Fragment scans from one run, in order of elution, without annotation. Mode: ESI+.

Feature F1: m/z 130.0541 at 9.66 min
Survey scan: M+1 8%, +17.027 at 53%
# TOP (> 70 %)
84.0442
# HIGH (30–70 %)
41.0405, 56.0512, 70.0677
# MID (10–30 %)
43.0543, 55.0561, 57.0712, 77.0445
# LOW (≤ 10 %)
44.0486, 45.0353, 61.0275, 67.0402, 71.0511, 81.9955, 87.0376, 98.9593, 99.9136, 103.0551

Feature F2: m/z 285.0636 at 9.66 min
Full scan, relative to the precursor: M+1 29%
# TOP (> 70 %)
268.0906
# HIGH (30–70 %)
58.8968, 71.0227, 74.8924, 76.8818, 81.0716, 83.0858, 109.0697, 114.8764, 123.1185, 124.9371, 128.9398, 151.0464, 159.8059, 163.8858, 210.0556, 213.8715, 242.9379

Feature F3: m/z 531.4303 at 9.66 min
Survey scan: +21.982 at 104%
# TOP (> 70 %)
61.9200, 105.0016, 243.7666, 369.0703, 478.3073, 483.7631
# HIGH (30–70 %)
55.0572, 57.0754, 67.0667, 71.9769, 85.1040, 115.8485, 130.0529, 159.9747, 161.9807, 169.1429, 214.8035, 236.0566

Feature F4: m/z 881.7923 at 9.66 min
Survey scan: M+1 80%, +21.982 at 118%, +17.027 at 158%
# TOP (> 70 %)
881.7974
# MID (10–30 %)
72.9039, 81.0767, 184.9305, 255.9729, 256.1753, 259.0467, 269.2032, 397.4282, 413.7127, 460.9514, 508.9693, 531.2335, 536.7902, 641.0530, 745.5568, 803.6862, 845.9210

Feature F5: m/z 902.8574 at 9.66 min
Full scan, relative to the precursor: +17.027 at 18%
# TOP (> 70 %)
603.5552
# MID (10–30 %)
77.9427, 97.0698, 319.3690, 322.9655, 330.7862, 333.6859, 335.7970, 336.4153, 560.5431, 583.4923, 589.4380, 601.5198, 631.3934, 652.9101, 690.7945, 782.5359, 875.6776

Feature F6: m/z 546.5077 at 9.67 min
# TOP (> 70 %)
546.5048
# MID (10–30 %)
51.8943, 77.9316, 145.9602, 157.1117, 164.9383, 165.9814, 190.2218, 204.8738, 249.9360, 251.7278, 338.9595, 341.9753, 365.0132, 389.2482, 391.7560, 402.8769, 422.1367

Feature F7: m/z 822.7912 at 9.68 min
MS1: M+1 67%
# TOP (> 70 %)
549.5085, 551.5298
# HIGH (30–70 %)
133.0884, 137.8268, 148.8660, 218.8411, 334.1819, 370.7952, 385.3264, 400.8991, 409.0128, 420.2360, 443.6945, 458.9746, 523.5013, 535.4923, 577.5435, 822.7997

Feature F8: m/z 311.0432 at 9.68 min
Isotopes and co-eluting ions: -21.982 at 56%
# TOP (> 70 %)
223.9832
# MID (10–30 %)
57.0723, 101.0619, 109.1079, 128.0733, 160.8346, 172.0986, 189.0316, 199.0878, 234.0466, 251.0125, 251.9932
# LOW (≤ 10 %)
122.9456, 123.0609, 124.0576, 127.0796, 145.9025, 147.0847

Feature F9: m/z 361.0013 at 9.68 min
# TOP (> 70 %)
129.1092, 343.0989
# HIGH (30–70 %)
107.8652, 111.0365, 114.9142, 122.1583, 124.0748, 130.0194, 130.9650, 133.8434, 136.0555, 151.0189, 169.9153, 174.1790, 178.0920, 179.9102, 183.0017, 193.0232

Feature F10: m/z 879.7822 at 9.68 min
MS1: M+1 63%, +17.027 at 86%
# TOP (> 70 %)
879.7755
# MID (10–30 %)
64.0661, 99.0964, 102.9796, 195.1318, 396.7901, 512.0339, 543.4864, 562.3352, 578.5572, 581.8713, 810.4703, 825.7572, 843.9202, 861.7236
# LOW (≤ 10 %)
190.0590, 233.2131, 244.1202

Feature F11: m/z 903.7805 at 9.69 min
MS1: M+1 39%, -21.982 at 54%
# TOP (> 70 %)
903.7765
# MID (10–30 %)
259.7962, 294.9601, 603.5558, 604.5713, 693.5164, 701.6193, 787.8018, 867.7822, 879.5879, 879.7671, 885.8719, 886.7464
# LOW (≤ 10 %)
316.9253, 320.8201, 321.2860, 322.0724, 323.7063

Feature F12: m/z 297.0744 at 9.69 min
# TOP (> 70 %)
78.9884, 251.9952, 252.2094, 290.7008
# HIGH (30–70 %)
46.0672, 59.0436, 75.0957, 80.0097, 81.0678, 93.0363, 95.9901, 97.0505, 101.9098, 104.8591, 108.0286, 114.0690, 121.0687, 127.8299

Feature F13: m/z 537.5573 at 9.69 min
# TOP (> 70 %)
281.0609
# HIGH (30–70 %)
121.8322, 147.0709, 223.0628, 281.3036, 282.0537, 282.2968, 283.0577, 299.3156, 416.0486
# MID (10–30 %)
148.0645, 153.0218, 156.9707, 207.0357, 209.0872, 209.9721, 218.1886, 221.0941

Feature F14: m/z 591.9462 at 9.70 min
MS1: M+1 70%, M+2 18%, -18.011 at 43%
# TOP (> 70 %)
484.8703
# HIGH (30–70 %)
406.8807, 431.6750, 466.8327, 549.8408, 574.1369
# MID (10–30 %)
170.0471, 177.9062, 181.1601, 195.0648, 199.2522, 208.0156, 210.0434, 230.2094, 237.2977, 256.2810, 275.7823, 277.2312

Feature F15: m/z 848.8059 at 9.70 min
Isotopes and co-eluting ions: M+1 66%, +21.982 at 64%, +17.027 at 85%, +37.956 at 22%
# TOP (> 70 %)
549.5080, 575.5217
# HIGH (30–70 %)
89.1122, 92.1154, 147.8423, 339.3086, 527.8960, 577.5498, 676.9393, 848.8134
# MID (10–30 %)
159.1262, 190.0743, 224.0988, 233.9754, 237.0812, 291.1491, 326.1786, 392.8969

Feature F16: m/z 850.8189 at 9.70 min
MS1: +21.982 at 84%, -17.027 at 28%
# TOP (> 70 %)
577.5329
# HIGH (30–70 %)
348.3745, 563.5451, 579.5679, 672.9450, 750.5692, 814.7402
# MID (10–30 %)
148.0782, 169.9830, 184.8102, 185.9966, 186.9696, 203.9474, 211.0385, 271.9751, 273.7719, 301.6860, 313.2778

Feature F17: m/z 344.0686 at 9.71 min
# TOP (> 70 %)
98.9858
# MID (10–30 %)
174.9996, 327.0955
# LOW (≤ 10 %)
47.9986, 54.0204, 57.0722, 69.0352, 82.9002, 88.0408, 89.0658, 91.0570, 131.0759, 153.0757, 170.0434, 183.1080, 207.1004, 215.0302, 222.1087

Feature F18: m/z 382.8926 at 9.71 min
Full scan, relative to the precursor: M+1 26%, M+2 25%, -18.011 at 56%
# TOP (> 70 %)
364.8786
# HIGH (30–70 %)
86.0987, 92.9387, 98.9844, 110.0700, 137.0638, 139.1182, 182.0958, 183.0871, 246.1333, 247.1928, 249.9202, 251.1927, 253.1499, 254.7131, 254.9778, 304.9167, 378.1130

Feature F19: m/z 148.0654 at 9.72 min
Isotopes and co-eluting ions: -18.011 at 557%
# TOP (> 70 %)
84.0469
# MID (10–30 %)
56.0513, 106.9069
# LOW (≤ 10 %)
41.0414, 85.0497, 117.0604

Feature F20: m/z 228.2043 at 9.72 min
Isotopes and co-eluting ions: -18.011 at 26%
# TOP (> 70 %)
95.0863
# HIGH (30–70 %)
41.0396, 43.0212, 49.9806, 50.9881, 55.0604, 56.0502, 64.0065, 67.0529, 70.0549, 81.0742, 84.0482, 99.0474, 102.0405, 107.0915, 114.0991, 122.0605, 210.1047

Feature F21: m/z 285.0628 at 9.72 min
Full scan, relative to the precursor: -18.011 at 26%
# TOP (> 70 %)
136.0654, 253.0808
# HIGH (30–70 %)
89.0937, 98.0221, 105.0363, 110.0436, 116.1210, 117.9592, 123.0422, 132.1045, 133.1598, 133.9816, 134.1004, 164.9112, 201.1055, 203.1976, 223.9790, 228.9001

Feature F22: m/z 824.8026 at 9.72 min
# TOP (> 70 %)
80.0487
# HIGH (30–70 %)
151.9668, 155.1712, 173.9120, 181.2000, 217.8422, 222.2702, 247.8585, 253.0249, 296.7005, 317.9443, 330.1044, 345.0097, 351.8485, 369.3461, 425.2087, 458.0085, 489.3465

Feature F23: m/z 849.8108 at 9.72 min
# TOP (> 70 %)
849.8011
# HIGH (30–70 %)
84.8670, 116.8613, 146.9943, 185.9105, 202.9673, 205.8808, 216.7753, 285.1875, 334.8630, 345.8272, 358.8238, 368.0750, 394.8077, 399.0608, 405.3517, 575.5154, 576.5138

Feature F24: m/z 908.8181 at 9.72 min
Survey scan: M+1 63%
# TOP (> 70 %)
908.8195
# MID (10–30 %)
481.5528
# LOW (≤ 10 %)
109.8711, 114.1396, 165.1550, 167.8861, 180.7935, 209.1463, 249.7183, 301.8351, 349.1963, 357.0768, 365.4079, 365.6981, 373.8078, 389.0679, 431.0652, 439.1208

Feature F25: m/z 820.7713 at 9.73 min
# TOP (> 70 %)
485.4619, 549.5249, 575.5356, 597.1028, 766.9174
# HIGH (30–70 %)
184.1365, 193.0231, 203.7970, 211.8398, 214.8078, 215.0922, 225.2491, 229.2212, 241.0536, 241.9468, 245.8734, 299.0557, 299.2574

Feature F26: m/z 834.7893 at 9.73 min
# TOP (> 70 %)
190.7687, 378.2773, 506.1328, 535.4955, 563.5322, 702.8221, 711.8898, 735.0687, 834.7834
# HIGH (30–70 %)
174.2086, 181.1792, 183.0549, 195.9296, 203.0073, 233.2560, 256.7742, 265.2428, 300.3744

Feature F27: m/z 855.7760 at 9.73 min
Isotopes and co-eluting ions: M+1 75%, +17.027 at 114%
# TOP (> 70 %)
855.7684
# HIGH (30–70 %)
343.4009, 678.4215, 819.8232
# MID (10–30 %)
150.1307, 165.0358, 167.1694, 172.8535, 196.0103, 199.2067, 229.2404, 255.1239, 318.8923, 320.1106, 329.9563, 339.8423, 344.4121, 377.2584

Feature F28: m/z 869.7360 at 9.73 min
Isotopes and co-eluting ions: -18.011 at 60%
# TOP (> 70 %)
869.7455
# HIGH (30–70 %)
545.9628, 599.0275, 855.7807
# MID (10–30 %)
173.0087, 180.8010, 202.0074, 204.8698, 207.8597, 214.1739, 214.7564, 219.0407, 221.1904, 224.8359, 225.0930, 313.0169, 315.2187, 315.3485

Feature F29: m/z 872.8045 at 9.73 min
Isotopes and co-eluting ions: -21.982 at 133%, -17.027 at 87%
# TOP (> 70 %)
575.5188, 872.8152
# HIGH (30–70 %)
214.9273, 350.9792, 577.5435, 599.5469, 636.8936, 776.8112, 854.8888, 855.7807
# MID (10–30 %)
309.2316, 309.7409, 310.7558, 311.2664, 312.7434, 314.9244, 315.8628, 317.2355

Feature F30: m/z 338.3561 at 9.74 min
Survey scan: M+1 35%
# TOP (> 70 %)
83.0885
# HIGH (30–70 %)
43.0405, 46.0644, 67.0552, 69.0761, 85.1002, 89.0990, 90.9136, 93.0743, 95.0945, 97.1073, 99.0656, 101.0619, 105.9167, 106.0513, 111.9342, 125.0944, 163.1545

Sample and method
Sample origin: Homo sapiens
Acquired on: ABI Sciex 6600 TripleTOF
Material: breast cancer cells
Strain: MCF-7
Genotype: wild type
This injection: chromatography: Reversed phase; ACQUITY UPLC BEH Amide (100 x 2.1mm,1.7um); sample source: MCF-7 cell; treatment: Wild-type
Data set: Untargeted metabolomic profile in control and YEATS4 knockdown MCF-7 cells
